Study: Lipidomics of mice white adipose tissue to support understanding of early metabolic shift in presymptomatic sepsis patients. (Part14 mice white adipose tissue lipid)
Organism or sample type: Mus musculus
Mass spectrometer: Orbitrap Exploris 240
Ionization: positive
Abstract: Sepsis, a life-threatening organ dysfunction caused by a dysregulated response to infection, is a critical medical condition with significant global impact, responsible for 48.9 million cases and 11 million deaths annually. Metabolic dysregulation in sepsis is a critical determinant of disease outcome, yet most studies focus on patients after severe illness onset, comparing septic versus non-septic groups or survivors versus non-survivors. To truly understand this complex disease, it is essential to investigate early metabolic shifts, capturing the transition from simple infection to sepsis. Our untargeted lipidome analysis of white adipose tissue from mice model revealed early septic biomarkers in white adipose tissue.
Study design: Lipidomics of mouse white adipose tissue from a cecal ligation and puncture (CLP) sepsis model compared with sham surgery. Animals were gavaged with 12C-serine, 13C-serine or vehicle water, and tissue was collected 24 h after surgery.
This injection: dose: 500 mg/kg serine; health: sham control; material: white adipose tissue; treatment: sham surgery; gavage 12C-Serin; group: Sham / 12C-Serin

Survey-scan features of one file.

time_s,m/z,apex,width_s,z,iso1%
1033,958.880,5.6e5,7,1,66
1034,906.849,7.2e5,5,1,62
1034,880.833,6.5e5,4,1,66
1155,228.105,8.0e5,195,-,-
1259,388.394,2.8e6,274,1,30
1259,360.363,1.6e6,182,1,26
1261,295.957,8.0e5,10,1,9
1261,488.301,1.8e6,2,1,27
1261,874.785,1.8e6,2,1,57
1261,900.801,1.5e6,2,1,64
1261,226.952,1.5e6,8,1,3
1261,898.785,1.4e6,2,-,-
1261,872.770,1.3e6,2,1,65
1261,902.815,1.2e6,2,1,55
1261,876.799,1.0e6,2,-,-
1261,497.480,9.1e5,3,2,49
1261,415.212,8.6e5,2,-,-
1261,930.847,7.1e5,2,-,-
1261,331.989,6.8e5,3,3,34
1261,895.714,5.9e5,3,1,55
1261,879.741,5.6e5,2,1,55
1261,430.914,5.4e5,7,-,-
1261,919.715,5.3e5,3,1,57
1261,921.729,5.3e5,2,1,59
1261,893.700,5.1e5,3,-,-
1261,846.755,5.1e5,2,-,-
1261,272.944,5.0e5,7,1,17
1261,870.755,5.0e5,2,-,-
1262,395.411,6.6e5,4,1,26
1263,288.922,8.2e5,13,-,-
1265,488.301,5.3e5,3,-,-
